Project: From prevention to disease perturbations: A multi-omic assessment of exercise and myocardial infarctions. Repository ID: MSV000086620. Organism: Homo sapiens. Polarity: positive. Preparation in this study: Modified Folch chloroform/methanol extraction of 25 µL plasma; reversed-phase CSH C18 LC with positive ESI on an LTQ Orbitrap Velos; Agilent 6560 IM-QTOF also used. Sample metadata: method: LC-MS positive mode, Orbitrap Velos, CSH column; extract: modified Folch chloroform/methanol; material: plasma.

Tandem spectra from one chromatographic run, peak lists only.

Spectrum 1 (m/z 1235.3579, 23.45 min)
m/z & intensidad (%) \\
281.2769 & 7 \\
355.2053 & 18 \\
371.1147 & 6 \\
429.3267 & 10 \\
430.0215 & 9 \\
431.0952 & 22 \\
503.0716 & 8 \\
504.1520 & 15 \\
725.0747 & 6 \\
831.4011 & 10 \\
1171.2338 & 8 \\
1186.6573 & 40 \\
1187.3921 & 100 \\
1200.9998 & 21 \\

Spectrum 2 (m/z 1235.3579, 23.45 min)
m/z & intensidad (%) \\
281.0201 & 6 \\
324.8643 & 11 \\
342.0954 & 8 \\
355.0742 & 27 \\
415.0891 & 6 \\
429.1771 & 36 \\
430.1626 & 14 \\
503.2084 & 12 \\
504.0842 & 12 \\
1177.0081 & 5 \\
1184.1810 & 8 \\
1186.1577 & 100 \\
1200.4753 & 21 \\
1217.6190 & 7 \\

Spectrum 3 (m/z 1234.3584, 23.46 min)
m/z & intensidad (%) \\
248.9202 & 6 \\
281.1941 & 8 \\
341.0525 & 22 \\
355.0298 & 48 \\
359.0592 & 14 \\
428.9750 & 26 \\
445.1694 & 12 \\
503.1383 & 32 \\
841.7204 & 8 \\
1183.3861 & 14 \\
1184.3041 & 29 \\
1185.2760 & 100 \\
1199.1661 & 14 \\
1216.4424 & 7 \\

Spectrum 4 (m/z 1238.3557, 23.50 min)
m/z & intensidad (%) \\
281.2861 & 26 \\
283.0286 & 25 \\
429.1115 & 29 \\
430.0280 & 15 \\
431.1579 & 43 \\
505.1581 & 31 \\
578.7807 & 15 \\
821.2671 & 35 \\
837.1289 & 25 \\
838.4424 & 15 \\
1188.6461 & 100 \\
1189.3788 & 84 \\
1203.1259 & 40 \\
1220.8074 & 18 \\

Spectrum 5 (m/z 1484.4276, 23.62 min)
m/z & intensidad (%) \\
424.8495 & 33 \\
824.8469 & 34 \\
875.6056 & 49 \\
1086.6284 & 34 \\
1114.5533 & 30 \\
1160.9718 & 28 \\
1278.7856 & 31 \\
1293.1475 & 28 \\
1321.7122 & 48 \\
1381.1567 & 45 \\
1397.1531 & 30 \\
1434.4045 & 62 \\
1466.9348 & 72 \\
1468.0016 & 100 \\

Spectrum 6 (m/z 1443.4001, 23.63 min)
m/z & intensidad (%) \\
355.1366 & 39 \\
416.0432 & 12 \\
429.1640 & 21 \\
430.1357 & 24 \\
431.2146 & 13 \\
499.5175 & 12 \\
503.0816 & 30 \\
823.6759 & 12 \\
1262.8322 & 14 \\
1354.9589 & 14 \\
1355.9170 & 58 \\
1407.6554 & 20 \\
1408.6255 & 54 \\
1409.4011 & 100 \\

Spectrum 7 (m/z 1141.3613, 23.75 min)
m/z & intensidad (%) \\
760.8647 & 20 \\
809.9335 & 24 \\
901.9565 & 62 \\
938.0355 & 20 \\
1053.2909 & 40 \\
1056.7449 & 100 \\
1059.0215 & 36 \\
1077.2384 & 45 \\
1078.6400 & 74 \\
1090.1215 & 21 \\
1095.4540 & 33 \\
1097.9407 & 21 \\
1100.4943 & 22 \\
1123.6696 & 96 \\

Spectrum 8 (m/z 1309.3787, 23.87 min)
m/z & intensidad (%) \\
325.0368 & 13 \\
341.0459 & 22 \\
355.0846 & 43 \\
429.1809 & 46 \\
430.2815 & 21 \\
503.1669 & 29 \\
505.1484 & 14 \\
1245.3044 & 14 \\
1259.2421 & 14 \\
1260.3663 & 54 \\
1261.3110 & 100 \\
1273.7664 & 12 \\
1274.7964 & 19 \\
1275.4674 & 14 \\

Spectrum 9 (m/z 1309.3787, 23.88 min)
m/z & intensidad (%) \\
281.0453 & 9 \\
340.9667 & 23 \\
355.1693 & 31 \\
356.0128 & 14 \\
371.2902 & 8 \\
429.0808 & 48 \\
430.0445 & 11 \\
445.1976 & 12 \\
503.1259 & 28 \\
1220.9264 & 10 \\
1258.0420 & 9 \\
1259.3577 & 43 \\
1260.2683 & 100 \\
1274.2897 & 20 \\

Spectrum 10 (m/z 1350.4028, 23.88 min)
m/z & intensidad (%) \\
686.4602 & 25 \\
730.9320 & 27 \\
825.7683 & 40 \\
837.8054 & 100 \\
910.7054 & 24 \\
1060.7017 & 33 \\
1092.6625 & 44 \\
1113.2114 & 24 \\
1165.7548 & 24 \\
1222.6392 & 33 \\
1246.8561 & 59 \\
1266.8730 & 24 \\
1333.0997 & 67 \\
1334.2902 & 24 \\

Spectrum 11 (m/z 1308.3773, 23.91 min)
m/z & intensidad (%) \\
281.0820 & 8 \\
324.9622 & 11 \\
340.9656 & 29 \\
355.1446 & 47 \\
429.0906 & 47 \\
503.0804 & 48 \\
884.8452 & 7 \\
1222.5015 & 13 \\
1242.7633 & 11 \\
1257.3447 & 6 \\
1258.1692 & 34 \\
1259.2766 & 100 \\
1272.2656 & 12 \\
1273.2974 & 35 \\

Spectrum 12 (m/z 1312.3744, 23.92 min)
m/z & intensidad (%) \\
329.0849 & 13 \\
343.0391 & 25 \\
355.1916 & 24 \\
357.0886 & 25 \\
358.0864 & 11 \\
358.9307 & 15 \\
429.0510 & 46 \\
430.1346 & 17 \\
431.1251 & 21 \\
1194.3949 & 12 \\
1208.0430 & 17 \\
1261.0376 & 16 \\
1262.6119 & 100 \\
1263.2924 & 72 \\

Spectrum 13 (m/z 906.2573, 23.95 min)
m/z & intensidad (%) \\
147.0656 & 24 \\
149.0448 & 38 \\
207.0322 & 20 \\
221.0843 & 76 \\
225.0430 & 31 \\
266.9989 & 20 \\
281.0510 & 63 \\
285.0095 & 22 \\
299.0617 & 23 \\
341.0175 & 98 \\
355.0699 & 100 \\
359.0284 & 42 \\
400.9845 & 24 \\
429.0883 & 30 \\

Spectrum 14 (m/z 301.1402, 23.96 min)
m/z & intensidad (%) \\
155.0147 & 3 \\
163.0710 & 5 \\
171.0076 & 11 \\
205.0963 & 3 \\
240.1145 & 13 \\
241.1104 & 5 \\
242.0460 & 3 \\
245.0103 & 13 \\
258.3233 & 4 \\
259.8443 & 6 \\
282.1589 & 7 \\
283.2639 & 12 \\
284.2573 & 5 \\
301.1443 & 100 \\

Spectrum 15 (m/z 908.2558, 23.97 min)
m/z & intensidad (%) \\
147.0656 & 32 \\
149.0448 & 49 \\
221.0842 & 100 \\
225.0428 & 36 \\
281.0510 & 59 \\
282.0515 & 25 \\
299.0616 & 26 \\
341.0175 & 91 \\
342.0183 & 44 \\
343.0153 & 44 \\
355.0699 & 89 \\
356.0702 & 42 \\
357.0676 & 46 \\
359.0281 & 34 \\

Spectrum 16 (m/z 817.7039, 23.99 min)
m/z & intensidad (%) \\
184.0806 & 100 \\
185.0117 & 20 \\
186.0064 & 4 \\
798.6870 & 16 \\
799.6823 & 15 \\

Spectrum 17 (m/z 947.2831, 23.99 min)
m/z & intensidad (%) \\
289.3557 & 13 \\
603.5640 & 14 \\
633.3300 & 17 \\
708.4656 & 100 \\
709.4438 & 62 \\
843.6144 & 12 \\
872.7505 & 25 \\
873.6816 & 13 \\
886.7297 & 64 \\
887.7450 & 32 \\
910.8058 & 12 \\
928.8492 & 45 \\
929.8677 & 25 \\
930.6908 & 17 \\

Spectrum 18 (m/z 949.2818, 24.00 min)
m/z & intensidad (%) \\
352.4150 & 18 \\
530.3745 & 15 \\
791.1215 & 14 \\
837.7187 & 13 \\
863.6736 & 23 \\
890.5583 & 14 \\
891.5455 & 24 \\
898.2708 & 30 \\
906.6260 & 18 \\
910.5989 & 22 \\
913.9163 & 20 \\
928.5364 & 19 \\
931.2092 & 100 \\
932.2458 & 34 \\

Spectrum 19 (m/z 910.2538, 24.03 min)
m/z & intensidad (%) \\
147.0655 & 41 \\
149.0447 & 57 \\
221.0844 & 100 \\
222.0842 & 36 \\
223.0809 & 44 \\
281.0511 & 52 \\
283.0480 & 47 \\
341.0176 & 71 \\
342.0174 & 48 \\
343.0154 & 96 \\
355.0700 & 58 \\
356.0706 & 50 \\
357.0675 & 86 \\
361.0258 & 39 \\

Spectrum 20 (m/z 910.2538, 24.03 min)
m/z & intensidad (%) \\
340.9621 & 22 \\
342.9556 & 28 \\
355.0215 & 29 \\
356.0338 & 26 \\
357.0243 & 44 \\
357.9915 & 18 \\
359.0740 & 16 \\
429.0364 & 45 \\
429.9958 & 52 \\
431.0126 & 100 \\
432.0317 & 50 \\
433.0278 & 34 \\
873.5358 & 16 \\
891.6284 & 25 \\

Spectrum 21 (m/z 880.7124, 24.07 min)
m/z & intensidad (%) \\
184.0074 & 100 \\
185.0623 & 2 \\
592.4814 & 4 \\
696.7123 & 7 \\
697.6103 & 5 \\
820.7405 & 6 \\
821.6771 & 5 \\
861.7077 & 3 \\
862.8515 & 4 \\

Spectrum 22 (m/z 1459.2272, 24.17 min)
m/z & intensidad (%) \\
1160.9647 & 17 \\
1233.8082 & 15 \\
1235.0548 & 45 \\
1248.1422 & 15 \\
1249.0975 & 49 \\
1322.3192 & 20 \\
1323.1140 & 60 \\
1336.5699 & 53 \\
1337.1809 & 100 \\
1353.0748 & 26 \\
1411.0591 & 53 \\
1424.5461 & 15 \\
1425.2477 & 12 \\
1427.2107 & 22 \\

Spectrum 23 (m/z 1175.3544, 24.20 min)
m/z & intensidad (%) \\
121.8577 & 4 \\
163.0600 & 7 \\
207.0695 & 9 \\
223.0630 & 8 \\
237.0793 & 100 \\
238.0802 & 22 \\
239.0764 & 11 \\
486.6579 & 4 \\
518.8210 & 4 \\
689.9385 & 4 \\
706.7306 & 4 \\
898.7699 & 4 \\
1081.2218 & 4 \\
1128.3953 & 4 \\

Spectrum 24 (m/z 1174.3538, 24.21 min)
m/z & intensidad (%) \\
607.0908 & 2 \\
681.1169 & 3 \\
829.1879 & 3 \\
903.1464 & 11 \\
1124.4004 & 19 \\
1125.2290 & 100 \\

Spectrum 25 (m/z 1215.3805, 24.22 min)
m/z & intensidad (%) \\
790.5365 & 57 \\
838.2399 & 67 \\
1114.7832 & 86 \\
1128.2340 & 34 \\
1143.8361 & 83 \\
1164.7953 & 31 \\
1166.8933 & 29 \\
1176.1532 & 27 \\
1180.8439 & 53 \\
1199.3483 & 33 \\
1202.6647 & 100 \\

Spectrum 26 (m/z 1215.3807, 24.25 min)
m/z & intensidad (%) \\
564.5748 & 39 \\
743.6158 & 17 \\
851.8784 & 65 \\
925.7045 & 18 \\
965.2312 & 31 \\
966.8412 & 22 \\
1127.0558 & 21 \\
1161.4193 & 18 \\
1166.9336 & 35 \\
1178.7963 & 30 \\
1179.4480 & 15 \\
1182.8906 & 29 \\
1197.1537 & 28 \\
1197.8992 & 100 \\

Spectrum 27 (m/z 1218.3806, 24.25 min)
m/z & intensidad (%) \\
489.1013 & 31 \\
652.3265 & 28 \\
653.5093 & 14 \\
853.5812 & 16 \\
1053.8291 & 33 \\
1084.6974 & 18 \\
1133.1123 & 28 \\
1166.5697 & 16 \\
1177.9961 & 68 \\
1200.7908 & 16 \\
1201.9611 & 21 \\
1203.2985 & 18 \\
1206.8763 & 100 \\
1209.3776 & 16 \\

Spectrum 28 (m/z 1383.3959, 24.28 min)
m/z & intensidad (%) \\
281.0699 & 8 \\
340.9865 & 18 \\
355.1410 & 38 \\
356.1254 & 12 \\
429.1037 & 51 \\
430.1070 & 14 \\
431.0765 & 26 \\
503.1135 & 20 \\
504.2117 & 12 \\
505.0380 & 9 \\
1334.2427 & 46 \\
1335.2461 & 100 \\
1348.6704 & 13 \\
1349.3495 & 23 \\

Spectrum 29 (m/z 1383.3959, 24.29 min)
m/z & intensidad (%) \\
341.0416 & 18 \\
341.7498 & 6 \\
355.0541 & 30 \\
356.1112 & 14 \\
429.1783 & 40 \\
430.1171 & 20 \\
503.0664 & 14 \\
504.0403 & 13 \\
577.1918 & 6 \\
1332.5182 & 7 \\
1333.4410 & 58 \\
1334.2938 & 100 \\
1347.7484 & 8 \\
1348.3984 & 27 \\

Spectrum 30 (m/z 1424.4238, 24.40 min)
m/z & intensidad (%) \\
636.6113 & 16 \\
648.2698 & 16 \\
758.6464 & 18 \\
1133.9523 & 14 \\
1171.6459 & 13 \\
1174.0563 & 26 \\
1262.1494 & 15 \\
1268.9784 & 13 \\
1333.3993 & 24 \\
1335.5081 & 26 \\
1336.2041 & 33 \\
1363.9792 & 19 \\
1406.0486 & 34 \\
1406.9314 & 100 \\
